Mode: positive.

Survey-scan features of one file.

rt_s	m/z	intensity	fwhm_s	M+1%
342	239.966	1.1e4	21	-
342	165.987	2.7e3	6	-
342	790.559	3.3e3	3	40
342	241.178	2.8e3	4	-
342	149.082	2.6e3	4	-
343	315.230	3.9e3	3	-
343	216.951	2.9e3	75	-
343	603.534	3.7e3	38	-
343	202.014	2.8e3	40	-
344	279.096	7.2e3	2	-
344	261.110	3.0e3	21	-
344	284.295	5.2e3	4	19
344	282.903	4.6e3	11	-
344	300.289	9.6e3	3	18
344	272.936	9.3e3	24	-
344	284.292	5.6e3	4	17
345	256.954	4.3e3	206	-
345	149.060	3.7e3	2	-
345	322.273	3.5e3	3	22
345	217.107	3.0e3	5	-
345	437.188	2.7e3	3	-
346	165.988	2.7e3	3	-
347	416.336	4.2e3	2	27
347	452.276	2.8e3	3	25
347	217.104	2.9e3	5	-
347	416.343	4.1e3	3	27
348	266.641	5.1e3	4	-
348	282.903	4.4e3	6	-
349	374.320	2.7e3	5	21
350	255.193	1.5e4	3	12
350	237.002	2.9e3	5	-
350	239.966	1.0e4	12	-
351	258.281	9.7e3	4	19
351	277.236	3.9e3	2	-
351	229.139	2.8e3	5	-
351	304.301	1.1e4	3	21
352	265.216	8.0e3	2	-
352	321.263	1.2e4	4	-
352	527.131	1.1e4	4	24
352	302.215	4.8e3	2	-
352	325.197	3.7e3	3	20
352	236.999	3.1e3	4	-
353	256.299	5.0e3	4	24
353	478.291	3.0e3	4	27
354	526.293	5.5e3	3	-
354	229.142	3.1e3	5	-
354	302.305	9.4e3	3	22
354	361.273	8.2e3	3	30
354	603.539	3.4e3	3	-
354	437.190	3.0e3	19	28
354	540.240	3.4e3	4	29
354	354.287	3.2e3	11	-
354	217.107	3.2e3	5	-
354	497.198	3.2e3	3	24
354	270.625	3.1e3	3	-
354	479.186	2.5e3	3	24
355	520.338	1.4e4	4	25
355	279.096	7.3e3	2	21
355	524.271	3.3e3	3	-
355	279.650	3.3e3	3	-
356	544.338	1.1e4	3	28
356	291.645	3.4e3	4	37
356	291.196	4.2e3	3	-
356	229.139	2.8e3	3	-
357	217.104	3.1e3	8	-
357	282.903	4.3e3	4	-
357	442.353	3.1e3	5	37
357	168.024	3.1e3	40	-
358	482.325	5.2e3	3	30
358	229.141	3.6e3	36	-
358	261.110	3.1e3	3	-
359	603.291	7.6e3	4	-
359	279.092	7.5e3	31	-
359	125.087	3.1e3	29	-
359	568.334	7.9e3	2	-
359	302.215	6.4e3	4	19
359	659.246	5.4e3	4	26
359	643.279	3.5e3	4	32
359	603.531	3.5e3	6	-
359	330.129	2.7e3	4	-
360	313.235	2.7e3	10	-
360	479.186	9.1e3	3	23
360	524.275	8.3e3	3	-
360	497.197	7.1e3	3	25
360	270.622	7.0e3	4	-
360	540.239	6.9e3	3	24
360	484.280	3.4e3	3	30
361	188.919	1.3e4	1	-
361	318.878	1.1e4	1	-
361	316.055	1.1e4	2	-
361	231.910	8.3e3	4	-
361	101.951	7.9e3	2	-
361	345.881	6.6e3	2	-
361	192.940	4.2e3	3	-
361	100.112	3.8e3	1	-
361	77.039	3.4e3	2	-
361	204.891	2.5e3	50	-
361	457.401	1.5e4	4	26
361	542.320	1.3e4	3	28
361	604.293	9.7e3	4	26
361	459.354	8.4e3	3	-
361	566.323	7.4e3	3	30
361	292.148	5.4e3	3	25
361	628.290	3.9e3	3	36
361	333.622	2.7e3	4	34
361	271.660	2.6e3	4	-
362	605.551	6.2e3	116	-
362	321.623	4.4e3	4	-
364	369.351	1.3e4	78	28
364	354.281	2.9e3	4	-
364	318.239	2.6e3	5	-
364	289.153	3.2e3	4	-
365	231.907	5.2e3	8	-
365	184.985	4.2e3	24	-
366	272.936	8.1e3	20	-
366	239.966	9.9e3	23	19
366	217.107	3.6e3	9	-
366	330.335	1.3e4	3	20
366	257.975	3.7e3	4	-
366	354.287	2.9e3	4	-
366	606.551	2.6e3	36	-
367	235.169	7.8e3	3	-
367	386.327	2.9e3	3	38
368	282.903	4.5e3	9	14
368	261.110	2.7e3	11	-
368	606.559	2.6e3	3	-
368	528.307	5.0e3	3	26
369	365.133	2.8e3	4	27
369	454.291	2.7e3	3	-
369	570.355	2.7e3	3	-
370	61.008	6.1e3	219	-
370	309.624	2.8e3	4	42
370	518.320	1.0e4	3	24
370	580.293	5.6e3	3	31
370	462.298	4.4e3	4	-
370	301.076	3.7e3	51	-
370	317.181	3.7e3	4	22
370	358.205	3.1e3	4	-
371	267.648	1.4e4	4	25
371	335.191	5.0e3	4	-
371	335.188	5.2e3	3	-
371	452.322	4.4e3	3	22
371	340.321	3.1e3	4	-
372	291.231	9.1e3	3	-
372	502.289	3.1e3	5	-
373	480.308	1.5e4	5	24
373	522.353	3.5e3	3	-
373	339.290	9.7e3	5	-
373	239.969	8.9e3	3	-
373	354.283	2.7e3	6	-
374	125.087	3.3e3	14	-
374	303.232	5.7e3	3	21
374	217.104	3.8e3	13	-
374	394.332	2.6e3	4	36
375	504.307	3.7e3	4	30
375	758.568	3.1e3	73	-
375	332.330	6.2e3	3	26
375	165.988	3.8e3	5	-
375	796.538	1.1e4	4	38
375	217.107	3.7e3	3	-
376	546.356	1.1e4	3	28
376	292.654	3.0e3	4	-
376	757.467	1.0e4	3	37
376	316.232	8.4e3	4	19
376	297.261	4.2e3	3	-
376	375.205	2.9e3	4	-
377	151.096	5.6e3	2	-
377	401.287	5.3e3	4	20
377	336.308	7.9e3	4	-
377	476.274	7.4e3	3	-
377	246.623	6.4e3	3	29
377	329.209	5.6e3	3	-
377	691.462	3.3e3	4	-
377	729.417	3.3e3	4	39
377	396.335	3.2e3	3	26
377	449.197	2.8e3	3	-
377	379.305	2.7e3	3	-
377	436.282	6.5e3	3	-
377	492.240	5.1e3	3	-
377	380.336	3.7e3	4	23
377	352.305	2.7e3	3	-
378	647.436	7.4e3	3	-
378	279.092	7.4e3	2	-
378	494.288	2.9e3	1	52
378	664.725	5.7e3	3	-
378	685.390	5.5e3	3	38
378	343.195	2.6e3	2	38
379	268.656	8.7e3	3	-
379	564.313	8.0e3	3	41
379	280.170	4.9e3	3	-
379	318.117	4.4e3	4	-
379	526.303	3.7e3	3	65
379	507.321	3.3e3	3	70
379	459.249	1.0e4	3	23
379	301.635	8.1e3	3	43
379	603.298	6.8e3	3	24
379	496.859	6.0e3	2	-
379	177.955	3.9e3	5	-
379	502.346	3.8e3	3	37
379	602.274	3.8e3	3	-
379	165.986	3.6e3	2	-
379	665.260	3.3e3	4	32
379	507.326	3.1e3	3	72
379	586.301	3.1e3	3	36
379	524.298	2.9e3	4	40
379	518.557	2.9e3	2	-
379	277.669	2.6e3	2	-
379	620.690	1.3e4	3	-
379	534.291	1.2e4	3	23
379	603.409	1.0e4	4	-
379	641.366	7.4e3	3	34
379	648.458	3.8e3	3	-
379	664.244	2.6e3	3	-
380	105.110	4.7e3	4	-
380	258.130	2.7e3	4	-
380	366.336	8.3e3	3	26
380	321.183	3.0e3	4	40
380	303.231	3.6e3	3	21
380	544.337	3.0e3	3	-
381	604.440	4.8e3	3	-
381	560.401	6.6e3	2	-
381	280.657	5.9e3	3	-
381	532.618	1.4e4	3	-
381	299.170	3.8e3	5	32
381	236.999	2.5e3	5	-
381	553.311	1.0e4	3	26
382	516.382	8.1e3	3	27
382	509.287	7.9e3	4	32
382	488.583	6.6e3	2	-
382	233.190	3.3e3	5	-
382	399.249	1.1e4	3	-
382	239.969	8.9e3	5	-
382	437.196	4.9e3	37	-
382	282.903	4.2e3	11	-
383	402.353	1.2e4	4	19
383	472.358	1.2e4	3	27
383	315.180	4.8e3	4	-
383	449.502	2.9e3	2	-
383	465.259	6.7e3	4	24
383	405.467	5.4e3	3	-
383	356.278	5.3e3	5	-
383	377.208	4.1e3	4	25
383	126.994	3.5e3	2	-
383	121.064	3.0e3	4	-
383	227.130	3.0e3	3	-
383	255.144	2.9e3	3	27
383	428.331	9.7e3	5	26
383	271.154	8.4e3	4	19
383	435.307	6.1e3	4	66
383	227.127	2.8e3	6	-
384	118.066	1.5e4	180	-
384	400.549	7.6e3	3	-
384	384.286	4.7e3	5	-
384	530.323	5.2e3	3	31
384	363.246	3.3e3	3	-
384	389.302	2.7e3	3	40
384	394.331	2.6e3	3	-
384	463.264	2.5e3	5	33
385	272.933	6.7e3	5	-
385	231.910	4.7e3	8	-
385	282.903	4.1e3	25	-
385	168.024	2.7e3	8	-
385	327.252	2.9e3	9	-
386	217.104	4.0e3	8	-
386	259.631	1.2e4	3	-
386	316.230	1.1e4	3	-
386	339.289	1.0e4	9	23
386	231.907	4.7e3	3	-
387	502.288	1.5e4	3	22
387	518.256	1.2e4	3	21
387	462.298	8.3e3	4	27
387	260.133	3.3e3	4	-
387	475.215	1.0e4	4	-
387	165.046	2.6e3	41	-
388	284.330	7.7e3	3	-
388	322.632	7.5e3	4	37
388	623.301	5.0e3	2	-
388	475.413	3.6e3	4	38
388	485.261	2.5e3	4	-
388	279.092	7.7e3	8	-
388	314.642	3.1e3	5	24
388	456.219	2.9e3	4	-
388	258.130	2.7e3	9	-
389	238.627	1.5e4	4	21
389	476.244	1.2e4	4	19
389	433.201	7.9e3	4	20
389	504.345	6.3e3	4	25
389	438.515	5.2e3	2	-
389	607.309	4.6e3	4	31
389	272.666	4.4e3	3	48
389	623.294	4.4e3	5	31
389	472.364	3.4e3	3	-
389	266.284	3.2e3	3	-
389	281.659	3.1e3	3	-
389	525.300	2.9e3	6	-
389	562.242	2.6e3	6	33
389	499.300	2.6e3	3	67
389	260.658	4.9e3	3	-
389	266.287	3.5e3	4	-
389	506.278	2.9e3	4	-
389	372.348	1.2e4	3	25
389	400.305	4.9e3	19	-
389	448.339	4.2e3	3	-
390	426.567	7.3e3	3	-
390	354.287	2.9e3	18	-
390	217.107	4.1e3	3	-
391	188.919	1.3e4	2	-
391	318.880	1.1e4	2	-
391	338.345	1.0e4	2	-
391	231.910	9.3e3	16	-
391	101.951	9.1e3	1	-
391	151.035	6.3e3	23	-
391	100.113	4.1e3	2	-
391	77.038	3.3e3	2	-
391	572.369	8.0e3	3	32
392	259.634	7.5e3	3	-
392	502.288	8.0e3	3	-
392	363.319	4.5e3	3	26
392	300.991	7.3e3	5	18
393	301.140	7.6e3	5	21
393	272.933	6.3e3	4	-
393	508.303	2.7e3	3	-
393	406.265	8.5e3	19	16
393	399.176	7.3e3	3	-
393	272.936	6.0e3	2	-
394	788.621	2.7e3	6	-
394	371.102	3.0e3	3	-
394	355.067	2.6e3	4	-
394	217.104	4.5e3	4	-
394	510.355	4.4e3	5	23
395	229.139	3.2e3	3	-
395	82.015	3.5e3	20	-
396	342.335	6.5e3	4	-
397	824.535	3.2e3	4	-
397	168.024	2.5e3	17	-
397	486.295	8.8e3	4	22
397	251.636	7.6e3	4	30
397	502.261	6.8e3	3	21
397	459.217	6.1e3	5	22
397	326.379	3.8e3	3	26
397	257.979	2.7e3	11	-
398	273.667	3.9e3	4	-
398	279.092	7.9e3	8	-
398	506.360	4.7e3	3	32
399	548.372	1.5e4	3	29
399	780.507	5.5e3	4	44
399	440.411	5.1e3	3	31
399	293.663	3.9e3	3	37
399	414.358	4.0e3	3	29
399	468.310	4.2e3	4	-
399	229.139	3.2e3	6	-
399	354.282	2.8e3	8	-
400	788.611	2.8e3	14	-
400	239.969	8.1e3	7	-
400	736.481	7.6e3	4	35
400	165.989	5.9e3	26	-
400	231.907	3.7e3	4	-
400	341.266	3.6e3	6	-
400	761.588	3.2e3	41	-
400	297.240	5.2e3	6	-
401	766.531	2.8e3	5	-
401	510.354	1.5e4	3	22
401	274.656	3.1e3	4	34
401	309.279	3.0e3	3	-
401	124.958	2.7e3	33	-
402	665.459	5.5e3	3	29
402	693.454	2.6e3	4	-
402	692.459	6.6e3	4	37
402	415.304	3.8e3	4	24
402	722.505	3.8e3	5	40
403	343.224	7.1e3	3	27
403	151.096	6.7e3	3	-
403	272.933	5.6e3	6	-
403	394.351	4.4e3	4	24
403	330.248	3.5e3	5	-
403	267.250	3.1e3	4	-
403	350.325	1.5e4	3	20
403	311.276	3.7e3	3	21
403	389.221	3.0e3	4	24
403	366.321	2.5e3	4	27
404	251.636	6.6e3	5	-
404	502.260	4.6e3	5	26
404	228.233	6.8e3	3	-
404	678.478	4.9e3	4	36
404	459.218	4.4e3	5	-
404	360.361	2.9e3	3	-
404	648.435	6.0e3	4	42
404	452.314	4.8e3	5	25
405	634.452	6.5e3	4	31
405	362.243	3.7e3	6	-
405	609.345	2.9e3	6	45
406	604.405	5.6e3	4	33
406	590.425	7.5e3	4	32
406	272.936	5.9e3	5	-
407	217.104	5.8e3	11	-
408	490.329	5.6e3	3	25
408	677.342	2.6e3	3	40
408	546.401	6.9e3	5	34
409	507.327	3.5e3	6	29
409	472.364	3.0e3	13	-
